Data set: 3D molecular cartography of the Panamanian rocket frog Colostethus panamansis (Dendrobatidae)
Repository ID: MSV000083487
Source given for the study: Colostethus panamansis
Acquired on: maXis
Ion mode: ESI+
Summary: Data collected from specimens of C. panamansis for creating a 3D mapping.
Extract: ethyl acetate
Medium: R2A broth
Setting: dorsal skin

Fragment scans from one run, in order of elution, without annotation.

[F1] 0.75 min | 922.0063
297.0246 / 6 | 371.8695 / 6 | 382.8378 / 11 | 386.0535 / 6 | 494.8668 / 5 | 496.9811 / 5 | 578.8912 / 9 | 622.0300 / 11 | 714.9560 / 5 | 922.0150 / 100

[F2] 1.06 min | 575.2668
216.1231 / 100 | 217.1256 / 13 | 232.1190 / 21 | 234.1336 / 80 | 235.1356 / 10 | 378.1756 / 16 | 396.1867 / 22 | 539.2502 / 16 | 557.2551 / 18 | 575.2679 / 36

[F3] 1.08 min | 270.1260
103.0397 / 22 | 112.0779 / 18 | 132.0767 / 24 | 156.0977 / 21 | 180.1011 / 21 | 186.0906 / 23 | 198.1107 / 31 | 214.1073 / 22 | 216.1238 / 100 | 217.1273 / 20

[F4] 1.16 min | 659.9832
122.9239 / 64 | 174.9392 / 27 | 190.9119 / 24 | 207.0531 / 30 | 226.9512 / 49 | 242.9251 / 94 | 250.8789 / 23 | 258.9008 / 100 | 260.8941 / 24 | 657.2691 / 46

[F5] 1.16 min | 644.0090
122.9231 / 25 | 190.9110 / 26 | 207.0481 / 11 | 226.9520 / 12 | 232.9073 / 12 | 242.9228 / 13 | 258.9007 / 17 | 274.8724 / 15 | 641.2833 / 14 | 644.0105 / 100

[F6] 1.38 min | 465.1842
122.9258 / 18 | 191.0781 / 7 | 196.8691 / 6 | 305.1123 / 7 | 315.1352 / 13 | 345.1442 / 60 | 346.1291 / 13 | 347.1333 / 8 | 447.1674 / 7 | 465.1845 / 100

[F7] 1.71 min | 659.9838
176.1042 / 28 | 189.0857 / 72 | 274.1288 / 24 | 525.2251 / 29 | 587.2276 / 46 | 605.2369 / 98 | 623.2443 / 89 | 624.2501 / 24 | 640.2631 / 36 | 641.2551 / 100

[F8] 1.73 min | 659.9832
189.0861 / 40 | 274.1286 / 35 | 300.1217 / 29 | 587.2268 / 34 | 604.2429 / 25 | 605.2384 / 79 | 621.2908 / 27 | 623.2482 / 73 | 641.2600 / 100 | 642.2620 / 34

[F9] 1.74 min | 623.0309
393.9708 / 21 | 413.9774 / 12 | 415.9739 / 12 | 455.9890 / 17 | 475.9923 / 19 | 477.9901 / 33 | 540.0065 / 82 | 541.0090 / 9 | 558.0170 / 33 | 623.0305 / 100

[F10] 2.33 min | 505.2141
112.0505 / 38 | 174.0762 / 20 | 189.0863 / 31 | 205.0959 / 100 | 233.0933 / 40 | 235.1057 / 56 | 253.1178 / 77 | 263.1027 / 21 | 421.1715 / 48 | 451.1894 / 23

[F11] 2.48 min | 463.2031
127.0880 / 27 | 138.0562 / 25 | 205.0979 / 100 | 233.0949 / 29 | 235.1102 / 44 | 244.1307 / 47 | 253.1173 / 43 | 379.1603 / 86 | 380.1693 / 26 | 409.1817 / 33

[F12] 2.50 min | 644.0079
515.2364 / 11 | 535.2426 / 12 | 547.2490 / 11 | 565.2567 / 12 | 582.6660 / 13 | 587.2174 / 11 | 590.2730 / 10 | 625.2446 / 18 | 629.3331 / 10 | 644.0060 / 100

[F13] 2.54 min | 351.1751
126.0909 / 49 | 164.1056 / 16 | 170.0806 / 17 | 176.1068 / 20 | 188.0941 / 20 | 189.1216 / 12 | 191.1182 / 15 | 223.1467 / 22 | 265.1184 / 21 | 267.1332 / 100

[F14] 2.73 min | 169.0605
106.0642 / 7 | 122.0252 / 6 | 123.0670 / 10 | 126.0397 / 8 | 134.0596 / 100 | 135.0646 / 7 | 139.1240 / 8 | 150.0549 / 8 | 151.0249 / 16 | 152.0718 / 22

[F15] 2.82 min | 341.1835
147.0776 / 44 | 178.0694 / 35 | 190.0704 / 37 | 244.1291 / 100 | 256.0805 / 70 | 258.0965 / 26 | 276.1068 / 22 | 304.1013 / 38 | 322.1143 / 39 | 341.1833 / 20

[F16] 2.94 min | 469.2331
126.0909 / 36 | 216.1217 / 60 | 223.1465 / 62 | 224.1500 / 31 | 228.1282 / 20 | 385.1559 / 42 | 415.2103 / 38 | 433.2200 / 100 | 434.2209 / 33 | 451.2328 / 21

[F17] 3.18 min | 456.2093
120.0766 / 12 | 127.0860 / 12 | 171.0786 / 25 | 172.0838 / 15 | 189.0864 / 100 | 268.1341 / 19 | 286.1391 / 96 | 287.1402 / 20 | 343.1580 / 10 | 365.1392 / 11

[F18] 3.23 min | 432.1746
127.0861 / 5 | 143.0850 / 5 | 145.0607 / 9 | 170.0465 / 5 | 173.0533 / 20 | 189.0850 / 100 | 190.0824 / 9 | 231.0989 / 9 | 242.1124 / 7 | 328.1472 / 6

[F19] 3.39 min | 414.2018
127.0854 / 27 | 143.0824 / 21 | 147.0788 / 36 | 155.0826 / 33 | 171.0742 / 34 | 189.0862 / 27 | 211.1111 / 20 | 227.0987 / 23 | 244.1270 / 100 | 414.2007 / 56

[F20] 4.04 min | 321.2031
128.1017 / 16 | 142.1241 / 18 | 164.1023 / 22 | 176.1122 / 19 | 177.1071 / 11 | 181.1348 / 17 | 183.1175 / 15 | 211.1073 / 16 | 237.1610 / 100 | 257.1140 / 11

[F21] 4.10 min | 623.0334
331.9542 / 15 | 393.9705 / 23 | 413.9774 / 14 | 415.9706 / 12 | 455.9881 / 21 | 475.9941 / 22 | 477.9881 / 38 | 540.0052 / 92 | 558.0168 / 28 | 623.0310 / 100

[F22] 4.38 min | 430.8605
136.9432 / 14 | 148.0629 / 23 | 155.0825 / 28 | 159.1104 / 50 | 187.1083 / 19 | 234.9063 / 46 | 247.1267 / 15 | 252.9201 / 61 | 270.9290 / 100 | 350.8998 / 15

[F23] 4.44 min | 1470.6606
196.9614 / 94 | 245.0755 / 15 | 294.9368 / 94 | 392.9155 / 93 | 490.8903 / 100 | 588.8705 / 76 | 686.8432 / 31 | 784.8292 / 32 | 882.8035 / 14 | 980.7769 / 13

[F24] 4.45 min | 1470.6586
196.9610 / 62 | 294.9375 / 73 | 392.9149 / 100 | 441.0178 / 7 | 490.8920 / 85 | 492.8960 / 7 | 588.8683 / 62 | 686.8470 / 30 | 784.8254 / 15 | 882.8084 / 14

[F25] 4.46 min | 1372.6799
196.9603 / 75 | 294.9381 / 93 | 343.0492 / 8 | 392.9136 / 100 | 490.8938 / 82 | 492.8983 / 6 | 588.8694 / 57 | 686.8420 / 19 | 784.8296 / 12 | 882.7958 / 12

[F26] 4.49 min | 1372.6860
196.9611 / 88 | 245.0750 / 6 | 294.9384 / 96 | 392.9135 / 100 | 490.8932 / 90 | 588.8657 / 50 | 686.8514 / 24 | 688.8582 / 5 | 784.8201 / 14 | 882.7821 / 7

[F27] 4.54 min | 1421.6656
196.9619 / 100 | 294.9388 / 85 | 343.0560 / 7 | 392.9170 / 53 | 490.8896 / 35 | 588.8679 / 44 | 686.8424 / 27 | 784.8229 / 25 | 882.8023 / 13 | 980.7810 / 7

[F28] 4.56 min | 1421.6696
196.9604 / 100 | 294.9371 / 59 | 392.9124 / 44 | 490.8909 / 37 | 588.8734 / 28 | 686.8469 / 22 | 784.8272 / 14 | 882.7989 / 10 | 980.7894 / 9 | 1078.7607 / 6

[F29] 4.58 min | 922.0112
136.9350 / 5 | 234.9101 / 7 | 285.1463 / 4 | 323.6569 / 5 | 350.8948 / 20 | 430.8551 / 17 | 432.8611 / 4 | 528.8371 / 11 | 790.0066 / 5 | 922.0083 / 100

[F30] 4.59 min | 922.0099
218.9458 / 5 | 332.8814 / 5 | 350.8974 / 21 | 429.6901 / 4 | 430.8689 / 24 | 448.8658 / 5 | 483.8889 / 4 | 528.8399 / 5 | 677.9698 / 5 | 922.0129 / 100

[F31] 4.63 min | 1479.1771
98.9822 / 31 | 196.9608 / 98 | 294.9366 / 100 | 392.9153 / 67 | 490.8904 / 34 | 507.9111 / 21 | 588.8692 / 22 | 703.8767 / 18 | 882.7980 / 18 | 997.7975 / 23

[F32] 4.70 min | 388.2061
110.0594 / 8 | 153.0677 / 12 | 179.1180 / 100 | 207.1151 / 60 | 209.1270 / 50 | 210.1320 / 16 | 292.1652 / 12 | 304.1639 / 67 | 305.1665 / 16 | 334.1969 / 10

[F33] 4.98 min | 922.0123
112.0506 / 4 | 347.8575 / 4 | 350.8958 / 13 | 365.8575 / 13 | 430.8582 / 16 | 443.8294 / 4 | 445.8244 / 18 | 531.9335 / 4 | 788.0881 / 4 | 922.0121 / 100

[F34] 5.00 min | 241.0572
99.0452 / 6 | 110.0708 / 5 | 137.0488 / 6 | 143.0803 / 100 | 144.0841 / 15 | 166.0988 / 18 | 170.0665 / 8 | 196.1040 / 7 | 201.0723 / 6 | 212.1016 / 32

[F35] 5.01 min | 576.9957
185.0924 / 100 | 186.0961 / 12 | 255.0964 / 6 | 286.1396 / 10 | 383.1902 / 6 | 391.1894 / 6 | 457.0060 / 8 | 490.8306 / 7 | 509.1901 / 6 | 575.2314 / 6

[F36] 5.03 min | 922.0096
234.9231 / 4 | 270.9313 / 4 | 350.9020 / 7 | 365.8588 / 6 | 380.1776 / 4 | 430.8573 / 15 | 445.8245 / 13 | 488.6819 / 4 | 528.2519 / 7 | 922.0121 / 100

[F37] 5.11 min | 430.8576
154.9412 / 9 | 172.9529 / 11 | 189.0850 / 9 | 216.9035 / 9 | 234.9050 / 22 | 252.9200 / 26 | 270.9296 / 100 | 288.9389 / 14 | 350.8842 / 9 | 429.2296 / 12

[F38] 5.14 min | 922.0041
201.0856 / 7 | 218.9335 / 5 | 430.8565 / 6 | 437.7058 / 5 | 445.8316 / 13 | 525.7553 / 5 | 527.1614 / 5 | 529.7440 / 5 | 532.9591 / 6 | 922.0088 / 100

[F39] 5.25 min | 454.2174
136.0740 / 19 | 189.0850 / 26 | 245.1298 / 100 | 273.1202 / 47 | 275.1409 / 39 | 286.1391 / 20 | 370.1751 / 67 | 371.1778 / 16 | 382.1760 / 15 | 400.1871 / 16

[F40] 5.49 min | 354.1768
112.0539 / 11 | 154.0832 / 11 | 181.0937 / 15 | 189.1078 / 10 | 208.1030 / 10 | 211.1077 / 100 | 243.0343 / 10 | 254.1548 / 10 | 324.1688 / 19 | 354.1781 / 27

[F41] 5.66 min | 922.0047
445.0324 / 7 | 496.1520 / 7 | 520.8942 / 7 | 523.2230 / 7 | 546.1890 / 9 | 622.0262 / 10 | 712.7355 / 7 | 851.3608 / 7 | 898.7055 / 9 | 922.0101 / 100

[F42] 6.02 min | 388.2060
179.1194 / 48 | 181.1309 / 13 | 199.1113 / 17 | 207.1155 / 23 | 209.1274 / 60 | 211.1507 / 12 | 238.1572 / 19 | 304.1654 / 100 | 306.1815 / 34 | 334.1802 / 14

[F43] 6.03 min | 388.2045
179.1185 / 70 | 181.1337 / 47 | 199.1081 / 29 | 207.1118 / 34 | 209.1295 / 98 | 238.1544 / 25 | 304.1635 / 100 | 306.1819 / 24 | 334.1775 / 21 | 336.1934 / 17

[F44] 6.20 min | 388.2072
179.1180 / 42 | 181.1349 / 35 | 207.1119 / 28 | 209.1284 / 77 | 210.1315 / 18 | 211.1423 / 15 | 238.1562 / 100 | 239.1587 / 18 | 304.1669 / 39 | 306.1823 / 41

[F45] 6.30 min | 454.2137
136.0612 / 100 | 137.0674 / 6 | 245.1279 / 12 | 268.1053 / 28 | 273.1232 / 10 | 275.1386 / 15 | 292.1629 / 6 | 304.1651 / 11 | 370.1726 / 15 | 371.1764 / 5

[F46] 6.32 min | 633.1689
136.0621 / 71 | 137.0643 / 5 | 268.1049 / 100 | 269.1045 / 17 | 527.4844 / 2 | 534.2543 / 3 | 550.2169 / 4

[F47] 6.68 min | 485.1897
132.0684 / 5 | 151.0575 / 5 | 197.0951 / 11 | 198.0955 / 5 | 214.0826 / 5 | 225.0865 / 100 | 226.0889 / 10 | 243.0981 / 31 | 244.0995 / 12 | 268.1451 / 7

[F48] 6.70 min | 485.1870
132.0652 / 5 | 136.0621 / 8 | 197.0905 / 21 | 199.1057 / 6 | 225.0861 / 100 | 226.0929 / 6 | 243.0995 / 18 | 268.1287 / 5 | 315.0386 / 5 | 332.1738 / 6

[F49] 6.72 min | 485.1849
127.0852 / 8 | 136.0602 / 20 | 197.0931 / 19 | 225.0874 / 100 | 226.0890 / 17 | 227.0847 / 8 | 243.0962 / 24 | 268.1034 / 8 | 298.1458 / 8 | 386.1382 / 8

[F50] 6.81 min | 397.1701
132.0657 / 18 | 137.9480 / 5 | 194.1356 / 6 | 197.0906 / 20 | 225.0854 / 100 | 226.0886 / 5 | 237.1230 / 5 | 243.0954 / 55 | 262.0251 / 7 | 311.1132 / 7

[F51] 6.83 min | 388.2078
179.1172 / 78 | 181.1339 / 81 | 207.1106 / 56 | 209.1278 / 100 | 238.1555 / 41 | 304.1653 / 92 | 305.1711 / 20 | 306.1774 / 64 | 334.1707 / 33 | 370.1922 / 22

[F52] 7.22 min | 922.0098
145.0517 / 6 | 254.1664 / 8 | 348.0720 / 8 | 370.0548 / 8 | 483.2184 / 6 | 536.2016 / 8 | 691.9706 / 9 | 775.6599 / 7 | 783.5714 / 12 | 922.0173 / 100

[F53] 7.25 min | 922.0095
254.1633 / 7 | 273.1381 / 7 | 348.0677 / 25 | 442.7697 / 6 | 477.2888 / 6 | 513.8168 / 6 | 547.1711 / 7 | 597.8808 / 6 | 761.6826 / 7 | 922.0092 / 100

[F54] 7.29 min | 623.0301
331.9543 / 13 | 393.9703 / 21 | 413.9755 / 13 | 455.9862 / 20 | 475.9920 / 20 | 477.9889 / 34 | 540.0054 / 89 | 541.0098 / 12 | 558.0165 / 30 | 623.0312 / 100

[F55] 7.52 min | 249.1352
136.0611 / 100 | 161.0832 / 3 | 174.1037 / 13 | 176.0853 / 4 | 178.0932 / 5 | 204.1169 / 5 | 205.0474 / 3 | 219.1226 / 8 | 221.1310 / 5 | 249.1370 / 16

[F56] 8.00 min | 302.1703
96.0814 / 5 | 99.0939 / 7 | 141.1088 / 5 | 179.9726 / 5 | 187.1052 / 5 | 187.9111 / 4 | 189.0864 / 100 | 190.0834 / 12 | 190.9552 / 10 | 243.1194 / 7

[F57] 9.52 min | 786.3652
213.0866 / 51 | 214.0886 / 8 | 229.1549 / 100 | 230.1573 / 12 | 284.1243 / 23 | 300.1922 / 7 | 487.1808 / 27 | 488.1879 / 6 | 512.2720 / 12 | 558.2209 / 11

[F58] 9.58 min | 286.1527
126.0880 / 11 | 130.0648 / 100 | 131.0527 / 9 | 169.0766 / 12 | 174.1254 / 14 | 221.1282 / 11 | 224.0787 / 9 | 238.0741 / 12 | 267.0888 / 46 | 284.0778 / 14

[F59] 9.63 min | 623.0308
331.9551 / 12 | 351.9612 / 10 | 393.9719 / 16 | 415.9731 / 13 | 455.9868 / 17 | 475.9912 / 17 | 477.9883 / 31 | 540.0060 / 76 | 558.0153 / 27 | 623.0316 / 100

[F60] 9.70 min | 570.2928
126.0529 / 5 | 183.1174 / 9 | 195.1149 / 9 | 211.1045 / 5 | 229.1568 / 7 | 263.1404 / 100 | 264.1411 / 18 | 308.1594 / 6 | 360.1926 / 85 | 361.1948 / 25

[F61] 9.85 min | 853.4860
183.1481 / 100 | 211.1443 / 31 | 266.1166 / 35 | 324.2282 / 27 | 385.1862 / 59 | 413.1795 / 68 | 441.3073 / 51 | 510.2307 / 48 | 595.3216 / 59 | 623.3143 / 51

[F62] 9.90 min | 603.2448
155.0384 / 3 | 166.0487 / 19 | 245.0939 / 4 | 250.1017 / 4 | 251.1404 / 4 | 311.1754 / 5 | 313.1178 / 100 | 314.1222 / 16 | 315.1263 / 5 | 327.1247 / 6

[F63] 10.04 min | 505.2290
120.0804 / 57 | 141.1046 / 20 | 166.0899 / 11 | 169.0969 / 21 | 177.0634 / 10 | 211.1082 / 100 | 212.1090 / 10 | 235.1094 / 11 | 312.1345 / 10 | 444.3525 / 10

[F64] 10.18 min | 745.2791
120.0816 / 42 | 235.1054 / 31 | 245.0923 / 100 | 246.0972 / 17 | 302.1111 / 49 | 303.1214 / 18 | 329.1530 / 21 | 417.1419 / 96 | 418.1415 / 19 | 536.2003 / 14

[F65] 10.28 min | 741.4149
227.1142 / 9 | 231.1686 / 10 | 255.1133 / 19 | 283.1064 / 90 | 284.1185 / 13 | 380.1594 / 100 | 381.1639 / 15 | 417.1413 / 10 | 465.2581 / 9 | 493.2453 / 21

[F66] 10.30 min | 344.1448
95.0917 / 15 | 113.0326 / 9 | 123.0916 / 7 | 124.0760 / 7 | 141.1031 / 100 | 169.0957 / 20 | 184.9419 / 6 | 186.0795 / 10 | 211.1047 / 46 | 289.1019 / 7

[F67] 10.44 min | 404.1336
97.0265 / 9 | 98.9860 / 9 | 115.0752 / 9 | 136.0618 / 100 | 137.0631 / 17 | 142.0894 / 9 | 169.0612 / 11 | 213.0091 / 10 | 228.1032 / 10 | 289.1461 / 9

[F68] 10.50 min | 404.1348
98.9853 / 21 | 103.0605 / 10 | 132.0753 / 9 | 136.0632 / 100 | 137.0616 / 25 | 159.0427 / 9 | 213.0158 / 15 | 225.0534 / 10 | 259.1524 / 9 | 275.1455 / 10

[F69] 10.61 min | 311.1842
111.0476 / 9 | 112.0417 / 12 | 142.0960 / 9 | 153.0532 / 18 | 191.1069 / 41 | 209.1178 / 100 | 210.1169 / 17 | 223.9889 / 9 | 291.2096 / 9 | 309.3298 / 15

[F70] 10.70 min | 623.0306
393.9693 / 20 | 413.9763 / 11 | 415.9729 / 14 | 455.9850 / 14 | 475.9913 / 18 | 477.9881 / 35 | 540.0032 / 80 | 541.0072 / 11 | 558.0121 / 25 | 623.0300 / 100

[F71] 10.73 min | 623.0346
393.9679 / 18 | 413.9780 / 16 | 415.9712 / 12 | 455.9843 / 19 | 475.9932 / 17 | 477.9870 / 42 | 540.0056 / 86 | 541.0089 / 10 | 558.0148 / 31 | 623.0300 / 100

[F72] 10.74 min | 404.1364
98.9860 / 8 | 136.0633 / 100 | 137.0631 / 12 | 171.0125 / 9 | 187.1077 / 6 | 197.1305 / 14 | 213.0144 / 13 | 243.1305 / 23 | 244.1338 / 7 | 257.1504 / 6

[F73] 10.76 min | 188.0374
100.9573 / 7 | 114.0909 / 7 | 130.0616 / 8 | 137.0965 / 8 | 142.0148 / 10 | 152.0136 / 21 | 157.0205 / 8 | 170.0247 / 84 | 171.0318 / 12 | 188.0379 / 100

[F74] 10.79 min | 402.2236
98.0600 / 19 | 136.0620 / 100 | 144.0980 / 20 | 169.1351 / 28 | 183.1463 / 19 | 211.1459 / 43 | 213.0086 / 17 | 213.1225 / 34 | 243.1380 / 18 | 257.1498 / 67

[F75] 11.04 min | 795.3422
167.0856 / 8 | 303.1038 / 7 | 394.1523 / 6 | 415.2068 / 6 | 419.1166 / 6 | 439.2769 / 7 | 705.3621 / 10 | 750.3420 / 12 | 793.3290 / 6 | 795.3381 / 100

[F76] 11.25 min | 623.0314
331.9541 / 11 | 393.9696 / 18 | 413.9756 / 13 | 415.9717 / 14 | 455.9890 / 18 | 475.9940 / 19 | 477.9889 / 35 | 540.0064 / 85 | 558.0161 / 26 | 623.0316 / 100

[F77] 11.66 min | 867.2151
147.1011 / 13 | 239.2404 / 10 | 554.0073 / 100 | 555.0117 / 19 | 561.4921 / 11 | 563.5068 / 57 | 564.5063 / 31 | 565.4980 / 13 | 784.5121 / 10 | 867.2065 / 13

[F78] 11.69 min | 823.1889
103.0733 / 14 | 120.0152 / 6 | 306.9997 / 6 | 543.3195 / 7 | 554.0103 / 100 | 555.0247 / 9 | 556.0024 / 6 | 642.0521 / 8 | 821.4297 / 8 | 823.1825 / 13

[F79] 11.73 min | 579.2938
116.0784 / 16 | 189.0182 / 15 | 211.0893 / 11 | 301.1392 / 100 | 302.1387 / 25 | 306.2515 / 8 | 311.1542 / 8 | 323.1223 / 11 | 517.2810 / 10 | 577.3295 / 8

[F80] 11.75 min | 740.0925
125.0590 / 13 | 141.0533 / 13 | 164.0072 / 8 | 170.0956 / 9 | 242.1369 / 18 | 553.9911 / 11 | 597.4830 / 14 | 737.4930 / 8 | 738.4946 / 11 | 740.0964 / 100

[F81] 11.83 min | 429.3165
182.0658 / 5 | 182.1264 / 8 | 185.0688 / 10 | 227.0650 / 5 | 228.0905 / 6 | 234.0017 / 5 | 281.1557 / 5 | 384.1341 / 5 | 387.1962 / 13 | 429.3174 / 100

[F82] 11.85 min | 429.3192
179.1805 / 7 | 182.1343 / 13 | 205.1922 / 7 | 221.1663 / 7 | 295.0829 / 7 | 298.1674 / 7 | 371.1644 / 7 | 387.1978 / 17 | 427.2952 / 11 | 429.3175 / 100

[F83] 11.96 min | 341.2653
98.0572 / 8 | 148.0009 / 8 | 162.0845 / 9 | 170.0830 / 8 | 195.0605 / 8 | 252.1053 / 13 | 294.1819 / 16 | 298.1703 / 10 | 339.2260 / 9 | 341.2653 / 100

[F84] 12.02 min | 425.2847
131.0674 / 11 | 171.0171 / 13 | 175.0869 / 6 | 205.1346 / 6 | 221.1360 / 6 | 224.1315 / 6 | 277.1608 / 8 | 362.2101 / 7 | 423.1340 / 7 | 425.2886 / 100

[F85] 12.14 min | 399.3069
213.0690 / 6 | 240.0677 / 4 | 263.1691 / 7 | 291.1660 / 8 | 292.1735 / 5 | 295.0746 / 7 | 336.2273 / 17 | 337.2406 / 5 | 397.2924 / 6 | 399.3068 / 100

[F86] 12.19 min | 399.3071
152.8752 / 6 | 156.1411 / 6 | 158.0741 / 6 | 176.0752 / 6 | 241.1940 / 6 | 267.0952 / 5 | 291.1726 / 17 | 299.1568 / 8 | 354.0933 / 6 | 399.3061 / 100

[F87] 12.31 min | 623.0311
393.9688 / 21 | 413.9753 / 15 | 415.9740 / 14 | 455.9868 / 21 | 475.9902 / 25 | 477.9903 / 40 | 540.0058 / 100 | 541.0117 / 11 | 558.0156 / 27 | 623.0300 / 90

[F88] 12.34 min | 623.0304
331.9510 / 13 | 393.9678 / 24 | 413.9732 / 13 | 455.9841 / 15 | 475.9914 / 21 | 477.9895 / 39 | 540.0059 / 94 | 541.0081 / 12 | 558.0176 / 30 | 623.0312 / 100

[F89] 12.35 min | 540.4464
133.0822 / 16 | 281.2942 / 25 | 282.2805 / 100 | 283.2847 / 44 | 286.0476 / 7 | 299.3027 / 13 | 327.1956 / 10 | 461.2749 / 8 | 462.2820 / 10 | 485.3014 / 10

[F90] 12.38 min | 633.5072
187.1142 / 12 | 223.0639 / 13 | 225.0667 / 19 | 227.0362 / 11 | 287.0121 / 16 | 357.0726 / 39 | 358.0757 / 20 | 489.3896 / 21 | 490.3882 / 13 | 633.5072 / 100

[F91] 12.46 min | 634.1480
223.0580 / 52 | 225.0580 / 46 | 286.0121 / 44 | 287.0050 / 47 | 301.0606 / 100 | 355.0653 / 44 | 356.0608 / 52 | 357.0705 / 100 | 359.0597 / 59 | 634.1478 / 90

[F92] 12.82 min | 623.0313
351.9604 / 21 | 393.9731 / 24 | 413.9751 / 12 | 415.9671 / 15 | 455.9854 / 15 | 475.9935 / 31 | 477.9891 / 37 | 540.0064 / 93 | 558.0153 / 29 | 623.0304 / 100

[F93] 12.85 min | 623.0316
331.9560 / 10 | 393.9715 / 18 | 415.9770 / 14 | 455.9879 / 23 | 475.9953 / 17 | 477.9918 / 30 | 540.0055 / 79 | 541.0101 / 13 | 558.0176 / 22 | 623.0334 / 100

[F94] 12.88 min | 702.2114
223.0629 / 41 | 225.0447 / 18 | 285.0095 / 35 | 299.0621 / 51 | 300.0609 / 18 | 355.0688 / 100 | 356.0708 / 32 | 359.0280 / 53 | 371.1017 / 24 | 429.0901 / 22

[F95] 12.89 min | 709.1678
225.0575 / 22 | 285.0087 / 12 | 301.0614 / 23 | 357.0674 / 31 | 358.0686 / 27 | 359.0262 / 14 | 359.0629 / 18 | 361.0265 / 22 | 707.1713 / 100 | 709.1641 / 60

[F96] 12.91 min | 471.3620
165.0515 / 6 | 178.1124 / 8 | 182.1175 / 6 | 223.0219 / 5 | 239.0584 / 5 | 240.0875 / 8 | 264.0277 / 5 | 412.1855 / 5 | 469.2091 / 8 | 471.3643 / 100

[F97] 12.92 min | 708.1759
225.0595 / 59 | 299.0609 / 50 | 301.0582 / 34 | 356.0701 / 75 | 357.0686 / 92 | 358.0639 / 51 | 359.0310 / 35 | 361.0233 / 59 | 373.0977 / 46 | 708.1695 / 100

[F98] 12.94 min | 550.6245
181.0073 / 5 | 215.1266 / 5 | 219.1479 / 7 | 264.1148 / 6 | 277.1449 / 6 | 282.2799 / 7 | 349.1670 / 5 | 464.2021 / 5 | 512.1747 / 5 | 550.6314 / 100

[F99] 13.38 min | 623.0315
351.9602 / 12 | 393.9655 / 19 | 413.9766 / 12 | 415.9648 / 18 | 455.9845 / 10 | 475.9937 / 15 | 477.9853 / 22 | 540.0106 / 76 | 558.0182 / 27 | 623.0317 / 100

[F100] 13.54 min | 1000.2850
223.0627 / 20 | 299.0618 / 47 | 355.0679 / 100 | 356.0693 / 30 | 357.0567 / 26 | 359.0277 / 32 | 371.1014 / 40 | 373.0884 / 28 | 429.0882 / 27 | 445.1189 / 24
